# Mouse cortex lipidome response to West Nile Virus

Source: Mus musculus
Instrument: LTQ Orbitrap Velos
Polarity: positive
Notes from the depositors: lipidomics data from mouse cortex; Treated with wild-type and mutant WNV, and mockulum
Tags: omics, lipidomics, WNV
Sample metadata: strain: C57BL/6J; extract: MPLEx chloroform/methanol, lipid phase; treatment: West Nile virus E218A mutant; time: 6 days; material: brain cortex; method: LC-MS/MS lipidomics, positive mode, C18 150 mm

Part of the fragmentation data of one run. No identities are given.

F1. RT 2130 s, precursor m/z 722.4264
strong (>30%): 581.6094 704.4442 679.1078 456.2347 642.5017 638.1135 410.3816 699.2205 592.7941
medium (5-30%): 583.2955 420.2064 664.3378 390.2622 542.4822 401.1968 222.0421

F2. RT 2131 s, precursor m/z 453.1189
strong (>30%): 223.0518 397.0598
medium (5-30%): 241.0623 453.1224 159.0804 279.1145 175.0155 143.0855 297.1250 205.0412
weak (<5%): 141.0699 147.0205 224.0551 211.0519 239.0468 195.0569 398.0640 183.0206

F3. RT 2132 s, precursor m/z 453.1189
strong (>30%): 397.0648
medium (5-30%): 223.0099 279.0919
weak (<5%): 241.0559 398.0366 297.1336

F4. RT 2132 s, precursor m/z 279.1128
strong (>30%): 223.0803
medium (5-30%): 261.1926 174.9568 197.2090 159.1101 225.0208
weak (<5%): 205.0809

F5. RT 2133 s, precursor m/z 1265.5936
strong (>30%): 644.3095 645.3241 643.3737
medium (5-30%): 1177.9064
weak (<5%): 1248.0680 602.7868 783.3826 823.4028 404.4521 920.3159 830.8732

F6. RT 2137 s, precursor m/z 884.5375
strong (>30%): 624.5146 797.8383 840.7245 739.4681 847.9316 508.3884 740.4912 403.4338 300.3184 275.7599
medium (5-30%): 795.9924 866.3267

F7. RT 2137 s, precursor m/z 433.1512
strong (>30%): 377.0971 433.1534 321.0244 279.0828
medium (5-30%): 223.0754 245.0077 215.2386
weak (<5%): 193.0976 376.0229 159.1476 187.2336 180.9350 378.2014 335.2934

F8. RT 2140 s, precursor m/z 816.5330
strong (>30%): 184.0729 341.3040
medium (5-30%): 142.0261 299.2002 257.1892 185.0766 479.3713
weak (<5%): 657.5053 395.3143 317.2103 639.4966 310.3098 164.1062 675.5165 95.0852 186.0775 620.3910 135.1164

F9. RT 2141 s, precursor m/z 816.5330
strong (>30%): 798.5551 675.5361
medium (5-30%): 639.7310 773.4818 602.2938 780.5648 620.3768 755.5782 341.1966 762.4143 476.0753 737.4374 594.4323 194.8158 478.4307 784.6050 781.9110 657.4867

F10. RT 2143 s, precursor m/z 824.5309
strong (>30%): 184.0728
medium (5-30%): 665.5128 341.3038 568.2377 185.0766
weak (<5%): 389.2035 294.3141 105.0694 392.2904 485.2039 95.0855 117.0698 167.9796 143.0852 119.0852 91.0544 109.0644 131.0854

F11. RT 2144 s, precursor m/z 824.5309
strong (>30%): 806.5813 568.3246
medium (5-30%): 480.3898 433.3069 569.4189 679.4829 765.5784 641.5437 781.4694 678.3538 683.7617 788.8369 389.1880 485.3614 804.3461 807.6045 365.2230 680.4590

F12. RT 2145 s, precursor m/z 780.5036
strong (>30%): 183.9768 762.4834 639.4131 589.5237 524.2822 759.8365 683.4498 514.5369 654.6392
medium (5-30%): 744.6462 737.4695 720.5128 630.4683 682.7455 642.5590 656.9788 295.7371 392.3117

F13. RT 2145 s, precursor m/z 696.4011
strong (>30%): 678.6460 621.3519 666.9615 555.1730
medium (5-30%): 582.5875 645.2366 611.7073 633.5096 183.1607 529.5148

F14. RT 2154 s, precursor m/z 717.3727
strong (>30%): 219.1735
medium (5-30%): 184.0729 217.1593 163.1119 263.1016 177.0920 337.2614 261.2987 319.2431 98.0392 561.8996 217.7509 145.1551 480.2191 351.1894 123.9081
weak (<5%): 228.9819 158.0993

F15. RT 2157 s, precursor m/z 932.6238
strong (>30%): 621.3831 845.4541 847.5515 914.4508
medium (5-30%): 771.5476 791.5675 889.6224 901.6514 922.7542 874.6123 902.3939 900.6680 872.6161 287.0327 609.4144 860.5383 873.5594 552.3724

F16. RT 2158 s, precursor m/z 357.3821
strong (>30%): 269.0134 171.1318 281.2785 135.0546 341.0138 81.1101 297.1040 339.2719 259.1719 177.1334 84.0845 246.8849 147.0137
medium (5-30%): 300.1908 329.2121 217.2485 231.2330

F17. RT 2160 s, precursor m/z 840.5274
strong (>30%): 822.5166 797.4585 699.5193
medium (5-30%): 183.9671 804.5715 681.5050 620.5140 708.5710 717.4949 341.2264 779.4360 585.4691 781.5835 823.2478 655.6012 622.4462 497.3417
weak (<5%): 742.4728

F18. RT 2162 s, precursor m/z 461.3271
strong (>30%): 444.2983 443.3283 322.2803
medium (5-30%): 378.2555 360.2475 208.0308
weak (<5%): 206.0244 445.2347 266.2400 170.0210 408.3255 220.0256 179.0743 191.0633

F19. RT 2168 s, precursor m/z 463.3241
strong (>30%): 445.3577 446.3225 444.3910
medium (5-30%): 322.3164 380.2816 323.3203 379.2794 362.2644 208.0630 210.0675
weak (<5%): 361.2626 324.3362 209.0894 378.2886 447.0557 170.0699 266.2687 408.4817

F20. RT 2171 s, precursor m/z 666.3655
strong (>30%): 621.3091 509.1842
medium (5-30%): 565.2463 335.1760 279.1137 453.1215 271.2048 433.1528
weak (<5%): 223.0512 215.1423 213.1628 243.1738

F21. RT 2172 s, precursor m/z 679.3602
strong (>30%): 661.5072 410.1907
medium (5-30%): 618.5939 662.4991 619.2723 644.7832 485.1993 538.3577 642.4353 407.4220 336.2406 423.2302 647.3396 573.4350 295.2561 354.2912 498.4284 373.0382

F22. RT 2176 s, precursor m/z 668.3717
strong (>30%): 623.3153 511.1904
medium (5-30%): 510.1873 434.1560 435.1589 223.0514 454.1252 455.1276 622.3129 280.1172 224.0547 279.1140 433.1528 272.2085 281.1198
weak (<5%): 567.2528 336.1793 273.2121

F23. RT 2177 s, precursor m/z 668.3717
strong (>30%): 623.3293
medium (5-30%): 622.3903
weak (<5%): 624.5836 610.5561 581.2671 383.1492 611.5554 353.0870 286.1882 567.3569 402.4000 302.3585

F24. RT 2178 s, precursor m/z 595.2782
strong (>30%): 578.2878 539.1452 322.1114 239.2432 577.4695
medium (5-30%): 576.6226 523.6265 184.0328 507.3621 282.3363 502.0989 531.5559 563.6431 491.4295 313.3132
weak (<5%): 229.1234 510.0489 536.7142

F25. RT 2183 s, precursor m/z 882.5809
strong (>30%): 864.5901
medium (5-30%): 524.3815 846.7122 184.0237 648.5129 795.6433 664.5111
weak (<5%): 400.2524 506.3400 634.4901 542.3280 697.5905 865.5913 824.5602 823.5853 341.3516 646.5764 838.6490

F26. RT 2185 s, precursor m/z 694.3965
strong (>30%): 354.3310 676.4236 353.1404 638.4879 410.0777 245.1268 348.2628 637.4308 451.4464
medium (5-30%): 578.8579 527.4885 650.3490 675.5504 501.3745 336.3048 621.4540 362.2717 355.2048

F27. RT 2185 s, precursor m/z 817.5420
strong (>30%): 184.0727 219.1737
medium (5-30%): 220.1767 163.1117 635.4607 341.3022 164.1141 124.9993
weak (<5%): 677.4723 321.6739 154.0860 800.0386 132.0333 456.6924 202.9441 143.9417 282.9975 153.8961

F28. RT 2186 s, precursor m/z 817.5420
strong (>30%): 633.4323 800.5487 576.2520 577.2300 632.4827 759.6177 775.5795 689.4257
medium (5-30%): 677.6034 782.5637 184.0024 786.5867 695.5624 688.3982 757.5330 758.8915 720.7106 635.5270

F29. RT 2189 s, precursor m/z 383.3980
strong (>30%): 365.4100 338.3620 271.1238 301.2779 177.1222 327.0429
medium (5-30%): 253.2334 347.3698 175.1914 296.1596 257.2693 231.2434 307.1033 250.1005 246.7234 322.1377 197.0809 215.1960

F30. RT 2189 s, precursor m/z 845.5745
strong (>30%): 219.1736 662.4809 184.0727 704.4925
medium (5-30%): 721.5012 163.1112 786.4716 802.4694 185.0782 661.4774
weak (<5%): 146.9823 535.7271 284.0296 202.8055 356.4424 838.8519 418.1764 755.5767

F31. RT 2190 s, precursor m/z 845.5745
strong (>30%): 786.4913 827.5642
medium (5-30%): 802.5928 576.2323 721.6053 704.6034 632.3486 660.5299 722.5739 785.4867 662.5667 809.6392 219.1775
weak (<5%): 783.4774 801.5785 703.7131 631.4951 817.4521

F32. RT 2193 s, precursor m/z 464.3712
strong (>30%): 382.2583 448.3055 447.3215 381.2550 324.3161 323.3128
medium (5-30%): 209.0734 208.0695 211.0900 182.0629 364.2492 210.0876 363.2445 383.3099 181.0591
weak (<5%): 380.2494 95.0854 223.0887

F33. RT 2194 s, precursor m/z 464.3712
strong (>30%): 420.2916
medium (5-30%): 447.3161 448.3144 419.2379
weak (<5%): 446.3417 324.2726 323.3485 383.2957 381.2294 449.1697 382.2800 363.1704 405.1727 393.3729 423.3857

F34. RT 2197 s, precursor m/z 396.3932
strong (>30%): 223.1142
medium (5-30%): 354.0943 378.2682 241.0002 374.1814 123.1122 195.2019 291.8854 152.1181 360.4140 326.1686
weak (<5%): 344.2492

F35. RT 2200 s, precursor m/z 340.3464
strong (>30%): 323.2806 305.2539
medium (5-30%): 322.2445
weak (<5%): 303.2573 256.2800 284.2301 242.2379 270.1886 304.2672 255.2436 228.1875 213.1406 164.0773 214.2166 199.0890 200.1810 241.2640 283.2385

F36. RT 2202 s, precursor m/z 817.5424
strong (>30%): 219.1735
medium (5-30%): 184.0728 163.1115 341.3039 342.3066
weak (<5%): 574.9333 674.6474 363.1926 134.0070 621.9401 433.9913 153.8171 741.4661 793.5831 118.8655 103.0002 373.9899 386.4592

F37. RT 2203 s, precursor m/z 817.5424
strong (>30%): 632.2838 576.3102 799.4495 676.6349 688.3190
medium (5-30%): 658.3165 774.5266 800.2772 758.4919 506.3590 719.6201 781.5723 694.5355 621.4417 729.6379 480.4531 754.5413 342.3079

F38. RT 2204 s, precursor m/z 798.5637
strong (>30%): 780.6167 739.5116 657.5383
medium (5-30%): 184.0517 755.4135 532.4009 675.7134 658.2861 639.7175 615.5628 576.4647 589.5576 700.6149 341.3492 542.4834
weak (<5%): 392.2052 530.4060 514.2764

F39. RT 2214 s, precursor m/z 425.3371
strong (>30%): 425.3335
medium (5-30%): 369.2344 407.4628 368.2767
weak (<5%): 365.2279 408.4559 327.3539 389.3719 380.2842 339.3239 390.2907 313.2338 383.1463 295.1885 341.1005 381.3867 293.1507 231.2656

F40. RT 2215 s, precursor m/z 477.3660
strong (>30%): 394.2674 460.3153 459.3306 336.3253 208.0696
medium (5-30%): 235.0803 210.0847 376.2570 445.3148 181.0586 393.2736 222.0847 170.0962 362.2414 337.3274 432.3189
weak (<5%): 338.3341 184.1123

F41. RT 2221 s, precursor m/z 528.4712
strong (>30%): 510.4931 528.4771 511.4462 483.5511 465.4532
medium (5-30%): 493.5683 353.3200 387.3786 395.3110 423.4520 227.2248 469.3144 446.4366 435.8640 325.2619 282.1899 449.3318 512.5239

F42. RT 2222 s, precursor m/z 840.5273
strong (>30%): 822.5685
medium (5-30%): 699.5358 620.5095 804.6981 341.3947 781.4950 184.0388 660.4957 681.6134 797.6346 655.6648 498.3605 482.3601 392.2920
weak (<5%): 606.4921 496.3867 779.4557 823.7078

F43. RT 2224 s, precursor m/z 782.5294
strong (>30%): 764.5187 641.4658
medium (5-30%): 183.9657 723.4668 341.3194 623.5165 739.6660 599.5614 724.4969 658.4291
weak (<5%): 571.4615 746.6243 684.6375 659.6173 765.4409 738.3888 392.3496 737.5173

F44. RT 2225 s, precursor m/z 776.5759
strong (>30%): 758.5297
medium (5-30%): 635.6153 733.5647 183.9754 653.6716 508.3317 716.5289 696.7922 536.2743 507.3083 714.4550 634.9194 732.1316
weak (<5%): 679.3193 436.1970 678.4719 593.5525 743.4933

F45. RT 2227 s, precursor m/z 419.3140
strong (>30%): 275.0651 127.0241
medium (5-30%): 293.1286 261.0718 289.1403 141.0484 113.0993
weak (<5%): 148.9429 71.0944 307.2090 279.1355 401.3651 99.0698 402.3275

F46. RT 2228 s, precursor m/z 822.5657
strong (>30%): 184.0729
medium (5-30%): 681.5048 639.4920 663.4941 341.3035
weak (<5%): 386.1675 124.9994 604.3335 384.2514 431.2418 699.5138 370.1710 185.0770 294.3146 779.4779 804.5200 104.1073 219.1739

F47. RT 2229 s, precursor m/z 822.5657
strong (>30%): 804.5549 763.4780 681.4924 779.4851
medium (5-30%): 604.3510 184.0321 766.4640 699.6091 724.4885 786.3970 663.6144 431.2406 761.4305 556.2811 639.6174 386.1260
weak (<5%): 805.2731 568.5281

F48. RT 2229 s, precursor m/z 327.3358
strong (>30%): 98.9840 233.0354 153.0697 251.0463
medium (5-30%): 229.0999 152.0616 228.0919 171.0797 215.0242 234.0387 215.0702 109.1007 137.0226 154.0726 174.9913 123.1154 224.9774
weak (<5%): 105.0346

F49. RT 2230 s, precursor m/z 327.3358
strong (>30%): 250.9220
medium (5-30%): 281.2951 309.2924 174.9764 267.0956 253.0808 217.1679
weak (<5%): 291.1843 239.2236 285.2854 299.3380 158.8483 255.1470 221.1668 123.0005 205.0415 283.1730 177.1406

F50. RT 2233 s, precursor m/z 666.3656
strong (>30%): 621.3091 509.1841
medium (5-30%): 565.2460 279.1137 335.1758 453.1211 271.2050 433.1529
weak (<5%): 223.0511 215.1425 213.1632 241.1942 199.1686 159.0799 377.0898 243.1734

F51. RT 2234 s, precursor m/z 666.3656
strong (>30%): 621.4742
medium (5-30%): 341.3147 647.6796 630.6288 514.3289 326.2224 477.4851 662.3588 620.8510 507.8325 598.4230 580.8920 237.1579 513.4717 633.5022 581.5351 215.0883 141.0989

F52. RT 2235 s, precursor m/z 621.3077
strong (>30%): 621.3052 565.2904
medium (5-30%): 509.1762 433.1308 335.1972 271.1380
weak (<5%): 377.1458 241.1945 453.1978 351.1799 564.6403 215.1420 279.0876 239.1079 313.2772 295.0099 243.1275 321.1191

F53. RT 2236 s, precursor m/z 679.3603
strong (>30%): 339.4223 559.6399 661.4955 395.9379 495.3085 660.7938 285.0249 380.4575 327.3433 357.3572
medium (5-30%): 662.5186 594.9725 521.4236 507.8906 634.9062 420.3047

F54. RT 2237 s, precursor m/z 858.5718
strong (>30%): 207.9975 184.0729
medium (5-30%): 673.5153 509.2031 120.9658 651.5317 675.4529 760.4260 110.0210
weak (<5%): 531.1836 771.4820 799.4504 549.1946 95.0851 341.3028 131.0854 125.0002 691.5396

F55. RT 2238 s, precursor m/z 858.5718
strong (>30%): 673.4888 771.5553 509.1931 799.4255 760.5123
medium (5-30%): 651.5345 840.5044 207.8374 691.5525 717.4634 800.4652 770.7510 666.5443 549.2651
weak (<5%): 531.3003 652.4504 841.8846 773.4304

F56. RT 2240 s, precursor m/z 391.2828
strong (>30%): 279.2798 373.4241 149.1306 261.0440
medium (5-30%): 374.4423 294.3414 273.2912 269.2854 253.2362 303.3227 309.2531 119.0987 283.2248 173.1387 163.1250 270.2046 181.1774 332.1048

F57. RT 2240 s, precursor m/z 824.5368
strong (>30%): 184.0727
medium (5-30%): 641.5128 294.3143 185.0763 341.3041 683.5219 665.5048
weak (<5%): 366.2401 392.2904 568.2417 95.0855 131.0846 433.2546 117.0693 146.9823 133.1008 91.0538 119.0849

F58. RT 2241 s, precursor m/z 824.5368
strong (>30%): 806.5353 824.5315
medium (5-30%): 748.4874 683.5442 765.5420 788.5579 665.5587 433.3056 763.5065 781.5408
weak (<5%): 184.0440 639.5403 392.3613 341.3591 606.4024 766.5892 726.6776 466.4843

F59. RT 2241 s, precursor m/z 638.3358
strong (>30%): 582.2443 526.1812 432.1797
medium (5-30%): 581.2413 431.1768 525.1780 393.0837 394.0879 184.0730
weak (<5%): 337.0210 470.1191 233.1533 469.1162 311.2982 285.7708 186.8129 591.2936 196.1288

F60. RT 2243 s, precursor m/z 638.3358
strong (>30%): 582.2498
medium (5-30%): 581.2833
weak (<5%): 526.3175 552.3128 577.9755 432.1884 619.8207 252.1924 466.3903 450.1806 295.2155 583.1235 548.4315

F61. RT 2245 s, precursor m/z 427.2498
strong (>30%): 269.1504 329.0950 261.0179 247.0011 178.9341
medium (5-30%): 287.2299 128.9916 409.2758
weak (<5%): 263.1199 110.9767 347.1803 343.0890 141.1071 164.9788 410.3080 345.1984 315.2509 411.2152

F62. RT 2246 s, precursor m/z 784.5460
strong (>30%): 183.9888 784.5394 643.6462 766.4110
medium (5-30%): 741.5026 767.2692 725.6019 661.6019 506.1753 601.3505 573.7047
weak (<5%): 752.5216 625.5595 726.4407 686.6903 756.5760 624.6184 697.4318

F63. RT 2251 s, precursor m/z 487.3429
strong (>30%): 470.3321 469.3747 348.3505
medium (5-30%): 404.3047 471.3159 386.2773 208.0593 206.0427
weak (<5%): 349.3701 292.2961 434.4243 405.3928 170.0714 220.0825 191.0770

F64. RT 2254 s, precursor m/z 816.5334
strong (>30%): 798.5245 729.5046 675.6429 718.4303 784.5647 631.5535 773.5344
medium (5-30%): 657.8129 757.6047 674.4117 642.4465 639.4713 756.4399 807.0717 183.9882 519.7571 693.7068 780.3827

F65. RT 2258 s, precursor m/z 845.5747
strong (>30%): 219.1736 163.1113
medium (5-30%): 184.0728 346.1748 364.1859 662.4819
weak (<5%): 146.9812 217.1579 107.0490 470.2245 452.2178 704.4907 185.0768 831.6509 169.0707 533.0584 688.1736 100.9999

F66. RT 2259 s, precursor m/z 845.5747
strong (>30%): 688.3562 632.3121
medium (5-30%): 786.4812 526.2587 470.1758 744.4056 827.6483 219.0831
weak (<5%): 576.3301 802.4637 745.5730 785.6160 662.5859 722.5664 687.0742 704.5793 809.6422 813.6360

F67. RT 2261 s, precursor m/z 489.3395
strong (>30%): 489.3421 406.2682 471.3275 472.3159 348.3256
medium (5-30%): 405.2744 470.3380 349.3289 208.0697 235.0806 210.0853 388.2574 181.0589 206.0726 404.2709
weak (<5%): 206.0550 207.0760 233.0837

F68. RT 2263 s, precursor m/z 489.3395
strong (>30%): 471.3176 472.3077 470.3329
medium (5-30%): 348.3111 406.2468 349.2901 473.3148 405.2771 388.2898 208.0148
weak (<5%): 209.9875 387.3166 350.2789 209.0672 404.4106 292.2383 434.3792 407.3782

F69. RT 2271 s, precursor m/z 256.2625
strong (>30%): 238.2887 239.2944 196.2299 177.1207
medium (5-30%): 100.0803 216.2629 228.0511 197.2206 174.1209 149.1833 185.1923 138.0863 206.1179 69.0996 201.1833 220.1947 182.1369 198.0519

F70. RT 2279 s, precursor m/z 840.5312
strong (>30%): 822.4991
medium (5-30%): 699.5475 606.3950 341.2720 681.5856 804.5051 779.4700 588.3990 663.6389 655.5748 482.3923 498.3015
weak (<5%): 310.3719 184.0901 797.5900 465.3979 437.2712 447.2870

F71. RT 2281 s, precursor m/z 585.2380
strong (>30%): 568.2411
medium (5-30%): 567.4977 211.2249 340.0186 566.5139 521.4346
weak (<5%): 575.7725 449.3799 341.3912 497.3539 538.5449 528.4113 507.5110 525.4863 522.5103 468.6573 495.5161 508.9073

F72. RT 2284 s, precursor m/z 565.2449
strong (>30%): 509.2060
medium (5-30%): 535.2763
weak (<5%): 363.2239 453.1701 510.1327 547.5134 397.2248 321.0153 377.1376 373.2562 479.3629 307.1244 546.6546 251.2512

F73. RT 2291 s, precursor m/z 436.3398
strong (>30%): 391.2738 324.1625 325.0378 419.4827 322.9483
medium (5-30%): 171.1940 418.4496 326.8121 154.0661 321.9948 325.7814 392.3566 318.3239 376.4104 352.3639
weak (<5%): 308.3026 135.0813 379.3215

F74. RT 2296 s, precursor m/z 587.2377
strong (>30%): 570.1802
medium (5-30%): 569.2633 211.2121 342.0153 212.2310
weak (<5%): 340.9985 213.1898 568.1782 339.9485 541.5109
